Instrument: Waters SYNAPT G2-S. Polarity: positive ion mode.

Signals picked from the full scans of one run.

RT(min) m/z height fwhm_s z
0.75 177.865 2.3e2 5 -
0.75 127.980 2.0e2 6 -
0.75 298.882 2.0e2 11 -
0.75 210.971 1.9e2 8 -
0.75 285.874 1.8e2 5 -
0.75 258.899 1.7e2 8 -
0.75 200.973 1.6e2 11 -
0.75 130.965 1.6e2 7 -
0.75 141.072 1.5e2 21 -
0.75 248.884 1.4e2 14 -
0.75 186.901 1.4e2 9 -
0.75 169.925 1.4e2 18 -
0.75 300.874 1.2e2 10 -
0.75 132.904 1.2e2 11 -
0.75 107.960 1.1e2 9 -
0.75 336.840 1.0e2 8 -
0.75 240.854 9.5e1 9 -
0.78 134.974 2.3e2 12 -
0.78 176.948 2.3e2 10 -
0.78 257.878 2.2e2 10 -
0.78 185.894 2.0e2 7 -
0.78 292.864 1.7e2 10 -
0.78 192.911 1.5e2 38 -
0.78 152.904 1.3e2 14 -
0.78 320.865 1.3e2 12 -
0.80 141.935 2.4e2 12 -
0.80 155.155 1.2e2 17 -
0.80 195.911 1.2e2 12 -
0.80 228.945 1.0e2 35 -
0.81 288.922 2.6e2 4 -
0.81 204.946 2.0e2 24 -
0.81 258.863 1.9e2 20 -
0.81 365.104 1.7e2 7 -
0.81 258.893 1.5e2 16 -
0.83 172.095 3.2e2 6 -
0.83 220.935 1.6e2 24 -
0.83 246.108 1.4e2 10 -
0.83 264.910 1.3e2 18 -
0.85 174.934 1.6e2 12 -
0.85 228.874 1.3e2 10 -
0.86 268.921 1.2e2 9 -
0.86 290.888 1.1e2 17 -
0.86 238.884 1.0e2 10 -
0.86 304.901 9.3e1 6 -
0.88 131.086 1.8e2 7 -
0.88 160.916 1.7e2 14 -
0.88 180.109 1.6e2 10 -
0.88 145.101 1.4e2 9 -
0.88 191.085 1.4e2 10 -
0.88 391.279 1.1e2 8 -
0.90 172.953 1.1e2 9 -
0.93 140.966 2.3e2 12 -
0.93 318.049 1.7e2 6 -
0.93 293.110 1.4e2 11 -
0.93 190.943 1.3e2 23 -
0.93 182.956 1.2e2 14 -
0.93 171.978 1.2e2 17 -
0.93 270.915 9.9e1 11 -
0.94 429.239 3.4e2 16 -
0.94 186.922 1.5e2 43 -
0.94 300.872 1.3e2 21 -
0.94 232.959 1.1e2 13 -
0.94 197.926 1.1e2 6 -
0.94 200.855 1.0e2 14 -
0.94 163.113 8.9e1 6 -
0.96 188.929 1.2e2 11 -
0.96 179.917 1.1e2 15 -
0.96 190.988 9.4e1 11 -
0.98 282.050 3.3e2 3 -
0.98 134.974 1.8e2 8 -
0.99 200.973 1.5e2 9 -
0.99 180.974 1.5e2 11 -
0.99 184.994 1.2e2 17 -
0.99 154.943 1.2e2 13 -
0.99 187.002 9.0e1 24 -
0.99 167.018 9.0e1 9 -
1.01 203.003 2.0e2 16 -
1.01 158.973 2.0e2 86 -
1.01 276.908 1.9e2 28 -
1.01 114.091 1.6e2 10 -
1.01 193.942 1.4e2 12 -
1.01 135.942 1.3e2 34 -
1.01 266.135 1.1e2 14 -
1.01 146.996 9.9e1 24 -
1.01 256.883 9.2e1 6 -
1.03 149.940 3.0e2 5 -
1.03 233.184 2.2e2 9 -
1.03 176.981 2.2e2 18 -
1.03 212.919 2.1e2 24 -
1.03 186.966 1.7e2 16 -
1.03 184.929 1.4e2 45 -
1.03 172.152 1.4e2 20 -
1.03 185.894 1.4e2 11 -
1.03 189.987 1.3e2 20 -
1.03 258.898 1.3e2 10 -
1.03 203.015 1.3e2 30 -
1.03 184.939 1.2e2 11 -
1.03 316.865 1.1e2 18 -
1.04 156.975 2.7e2 8 -
1.04 256.894 1.4e2 16 -
1.04 166.930 1.4e2 28 -
1.04 258.952 1.2e2 20 -
1.04 111.023 1.2e2 30 -
1.04 187.907 1.1e2 9 -
1.04 236.947 1.0e2 15 -
1.04 308.900 9.0e1 19 -
1.07 150.027 1.7e2 13 -
1.07 171.100 1.4e2 9 -
1.07 220.111 1.2e2 7 -
1.07 130.032 1.1e2 7 -
1.07 203.904 9.7e1 8 -
1.09 230.930 1.8e2 42 -
1.09 180.889 1.2e2 7 -
1.09 248.953 1.1e2 17 -
1.09 256.902 1.1e2 29 -
1.09 248.880 1.1e2 10 -
1.09 230.143 9.3e1 17 -
1.11 194.941 1.8e2 21 -
1.11 430.244 1.4e2 32 -
1.11 218.939 1.3e2 15 -
1.11 182.981 1.2e2 21 -
1.11 210.950 1.1e2 48 -
1.11 459.811 1.1e2 22 -
1.11 136.922 1.0e2 41 -
1.12 198.917 1.7e2 14 -
1.12 212.965 1.6e2 12 -
1.12 274.896 1.4e2 9 -
1.12 248.939 1.3e2 17 -
1.12 186.185 1.3e2 41 -
1.12 246.883 9.9e1 8 -
1.12 215.931 9.7e1 17 -
1.12 266.912 9.7e1 9 -
1.14 292.890 1.2e2 10 -
1.14 171.014 1.2e2 21 -
1.14 164.970 1.2e2 14 -
1.14 176.914 9.9e1 10 -
1.14 258.892 9.5e1 18 -
1.14 262.862 9.5e1 9 -
1.16 159.013 1.3e2 24 -
1.16 114.968 1.1e2 10 -
1.16 172.952 9.9e1 7 -
1.17 297.080 1.4e2 7 -
1.17 132.980 1.3e2 7 -
1.17 139.050 9.4e1 9 -
1.19 161.133 2.1e2 8 -
1.19 230.956 1.4e2 39 -
1.19 150.969 1.2e2 17 -
1.22 188.923 2.0e2 22 -
1.22 212.963 2.0e2 21 -
1.22 280.870 1.9e2 13 -
1.22 190.987 1.7e2 20 -
1.22 256.896 1.4e2 11 -
1.22 245.078 1.3e2 17 -
1.22 116.965 1.2e2 19 -
1.22 211.939 1.2e2 11 -
1.22 441.297 9.0e1 9 -
1.22 205.933 8.9e1 11 -
1.24 190.995 2.5e2 13 -
1.24 194.943 2.3e2 12 -
1.24 286.893 1.5e2 25 -
1.24 246.110 1.4e2 8 -
1.24 190.872 1.2e2 17 -
1.25 100.112 2.0e2 32 -
1.25 172.987 1.6e2 38 -
1.25 122.019 1.5e2 10 -
1.25 192.947 1.2e2 11 -
1.25 269.917 1.0e2 11 -
1.25 208.956 9.9e1 27 -
1.25 267.129 9.8e1 11 -
1.27 220.179 2.0e2 10 -
1.27 293.111 1.5e2 11 -
1.27 121.065 1.5e2 42 -
1.27 257.879 1.1e2 14 -
1.29 192.940 2.3e2 38 -
1.29 182.960 2.3e2 15 -
1.29 130.008 1.8e2 6 -
1.29 112.967 1.7e2 24 -
1.29 160.917 1.1e2 23 -
1.30 214.917 2.4e2 20 -
1.30 191.917 1.7e2 12 -
1.30 172.953 1.5e2 62 -
1.30 272.930 1.4e2 5 -
1.30 318.052 1.2e2 34 -
1.30 111.969 1.2e2 7 -
1.30 190.946 1.2e2 17 -
1.30 139.987 1.1e2 10 -
1.30 318.871 1.1e2 21 -
1.30 114.092 1.1e2 8 -
1.30 252.961 1.0e2 12 -
1.30 270.915 9.5e1 16 -
1.30 158.928 8.9e1 14 -
1.32 246.903 2.5e2 5 -
1.32 192.982 1.5e2 43 -
1.32 246.887 1.2e2 13 -
1.32 120.024 9.2e1 10 -
1.34 177.956 1.5e2 49 -
1.34 226.925 1.4e2 38 -
1.34 184.886 1.0e2 10 -
1.37 193.930 3.0e2 16 -
1.37 191.085 2.4e2 8 -
1.37 134.974 1.6e2 42 -
1.37 212.935 1.4e2 46 -
1.37 297.081 1.3e2 9 -
1.37 233.071 1.2e2 9 -
1.37 316.866 1.2e2 7 -
1.37 183.912 1.1e2 30 -
1.37 235.168 1.0e2 8 -
1.37 180.110 1.0e2 8 -
1.37 238.944 8.9e1 10 -
1.38 309.200 1.7e2 10 -
1.38 237.946 1.4e2 31 -
1.38 152.930 1.4e2 17 -
1.38 298.881 1.3e2 30 -
1.38 220.904 1.1e2 28 -
1.38 276.896 1.0e2 7 -
1.38 208.912 1.0e2 22 -
1.38 213.158 1.0e2 12 -
1.40 200.975 1.8e2 12 -
1.40 209.928 1.6e2 22 -
1.40 172.095 1.3e2 42 -
1.40 194.909 1.1e2 14 -
1.40 236.878 8.8e1 11 -
1.42 241.884 1.3e2 12 -
1.42 193.941 1.3e2 24 -
1.42 240.890 1.2e2 31 -
1.42 182.978 1.2e2 13 -
1.42 149.917 1.2e2 6 -
1.42 206.920 1.2e2 14 -
1.42 176.971 1.1e2 6 -
1.42 180.909 9.6e1 9 -
1.42 266.910 8.8e1 16 -
1.43 140.963 3.0e2 29 -
1.43 176.983 1.9e2 11 -
1.43 136.952 1.7e2 12 -
1.43 251.162 1.2e2 14 -
1.43 273.881 9.2e1 20 -
1.43 300.874 8.9e1 7 -
1.45 160.975 1.2e2 19 -
1.47 179.910 1.6e2 15 -
1.47 218.935 1.3e2 7 -
1.47 250.914 1.1e2 7 -
1.47 148.936 1.0e2 10 -
1.48 178.949 1.7e2 45 -
1.48 232.909 1.5e2 63 -
1.48 314.851 1.4e2 9 -
1.48 304.900 1.3e2 8 -
1.48 188.129 1.0e2 11 -
1.48 224.915 9.5e1 30 -
1.48 238.940 9.2e1 6 -
1.51 154.942 1.7e2 43 -
1.51 194.906 1.6e2 6 -
1.51 217.103 1.5e2 34 -
1.51 224.924 1.4e2 12 -
1.51 155.154 1.3e2 18 -
1.51 258.897 1.2e2 13 -
1.51 248.861 9.6e1 11 -
1.53 182.981 1.5e2 26 -
1.53 246.111 1.4e2 9 -
1.53 256.262 1.1e2 10 -
1.53 322.862 1.1e2 10 -
1.53 244.903 1.1e2 5 -
1.53 176.913 9.3e1 9 -
1.55 119.087 2.0e2 9 -
1.55 140.967 1.6e2 34 -
1.55 176.988 1.2e2 14 -
1.55 133.978 9.8e1 12 -
1.55 176.947 9.0e1 8 -
1.56 188.923 1.6e2 17 -
1.56 186.924 1.5e2 10 -
1.56 139.962 1.5e2 26 -
1.56 318.872 1.1e2 17 -
1.56 140.980 1.1e2 7 -
1.56 185.913 1.0e2 20 -
1.58 190.986 1.7e2 25 -
1.58 212.935 1.4e2 46 -
1.58 210.973 1.4e2 12 -
1.58 274.877 1.2e2 12 -
1.58 258.865 1.0e2 7 -
1.58 318.054 1.0e2 9 -
1.60 172.993 1.5e2 10 -
1.60 198.907 1.5e2 28 -
1.60 258.951 1.1e2 25 -
1.60 166.930 1.0e2 13 -
1.60 260.919 9.6e1 7 -
1.61 248.967 3.3e2 10 -
1.61 203.053 1.8e2 13 -
1.61 194.912 1.6e2 15 -
1.61 276.906 1.5e2 20 -
1.61 270.918 1.4e2 23 -
1.61 308.897 1.3e2 10 -
1.61 250.918 1.2e2 15 -
1.61 225.133 1.1e2 16 -
1.61 135.943 1.0e2 8 -
1.61 459.809 9.4e1 10 -
1.63 246.883 1.6e2 17 -
1.63 185.005 1.4e2 93 -
1.63 198.912 1.3e2 20 -
1.63 188.933 1.3e2 13 -
1.63 185.029 1.2e2 78 -
1.63 319.085 1.2e2 48 -
1.66 111.023 1.6e2 16 -
1.66 254.865 1.5e2 11 -
1.66 274.882 1.5e2 13 -
1.66 116.965 1.5e2 8 -
1.66 195.912 1.4e2 48 -
1.66 167.019 1.4e2 35 -
1.66 156.077 1.1e2 16 -
1.66 171.100 1.1e2 11 -
1.66 188.938 1.0e2 5 -
1.68 192.943 1.9e2 9 -
1.68 171.978 1.9e2 6 -
1.68 169.925 1.5e2 44 -
1.68 258.899 1.4e2 20 -
1.68 256.887 1.3e2 8 -
1.68 216.927 1.2e2 7 -
1.68 164.970 1.2e2 26 -
1.68 172.862 1.1e2 22 -
1.68 232.954 9.2e1 8 -
1.69 191.917 2.1e2 7 -
1.69 189.987 1.9e2 21 -
1.69 245.865 1.9e2 10 -
1.69 186.922 1.8e2 62 -
1.69 284.893 1.5e2 34 -
1.69 194.907 1.4e2 12 -
1.69 102.948 1.3e2 16 -
1.69 191.964 1.3e2 18 -
1.69 216.968 1.1e2 18 -
1.69 187.001 1.0e2 21 -
1.69 212.940 1.0e2 15 -
1.69 314.855 9.5e1 15 -
1.71 212.962 1.6e2 23 -
1.71 248.940 1.5e2 32 -
1.71 296.845 1.4e2 16 -
1.71 264.899 1.4e2 8 -
1.71 202.872 1.1e2 7 -
1.71 100.932 1.1e2 17 -
1.73 248.899 2.6e2 8 -
1.73 213.933 2.1e2 52 -
1.73 414.269 1.7e2 18 -
1.73 262.862 1.6e2 24 -
1.73 264.873 1.2e2 18 -
1.73 224.928 1.2e2 31 -
1.73 141.072 1.2e2 47 -
1.73 148.965 1.1e2 21 -
1.73 176.972 1.1e2 13 -
1.73 244.884 1.1e2 13 -
1.73 256.899 9.8e1 10 -
1.73 200.916 9.4e1 11 -
1.73 250.895 8.8e1 8 -
1.74 162.100 2.8e2 5 -
1.74 150.992 1.9e2 19 -
1.74 297.082 1.7e2 18 -
1.74 162.969 1.6e2 36 -
1.74 282.051 1.6e2 22 -
1.74 132.981 1.6e2 11 -
1.74 185.893 9.8e1 13 -
1.76 158.973 2.2e2 30 -
1.76 184.940 1.2e2 22 -
1.76 198.926 1.2e2 11 -
1.76 252.877 1.2e2 15 -
1.76 238.946 1.1e2 10 -
1.76 292.887 1.0e2 18 -
1.76 168.975 9.4e1 13 -
1.78 203.016 1.5e2 20 -
1.78 172.993 1.5e2 6 -
1.78 182.959 1.5e2 6 -
1.78 300.875 1.3e2 21 -
1.78 175.952 1.2e2 17 -
1.78 182.955 1.2e2 10 -
1.78 173.132 1.1e2 19 -
1.78 130.031 9.1e1 17 -
1.81 140.962 3.0e2 18 -
1.81 216.940 2.1e2 24 -
1.81 248.955 1.3e2 26 -
1.81 133.978 1.2e2 28 -
1.81 208.959 1.1e2 10 -
1.81 176.990 9.6e1 18 -
1.81 102.970 9.4e1 20 -
1.82 230.931 1.5e2 17 -
1.82 228.874 1.3e2 18 -
1.82 250.897 1.1e2 22 -
1.82 166.928 1.0e2 5 -
1.84 136.990 2.2e2 26 -
1.84 172.153 1.6e2 3 -
1.84 160.975 1.4e2 13 -
1.84 186.185 1.2e2 29 -
1.84 213.161 1.2e2 14 -
1.84 150.026 1.1e2 18 -
1.84 175.131 1.0e2 27 -
1.86 230.955 1.8e2 52 -
1.86 260.901 1.2e2 12 -
1.86 259.871 1.1e2 8 -
1.86 131.962 1.1e2 11 -
1.86 179.911 1.1e2 17 -
1.86 211.940 9.5e1 19 -
1.86 246.920 9.1e1 13 -
1.87 212.920 1.8e2 16 -
1.87 229.893 1.4e2 20 -
1.87 274.897 1.4e2 41 -
1.87 236.946 1.4e2 30 -
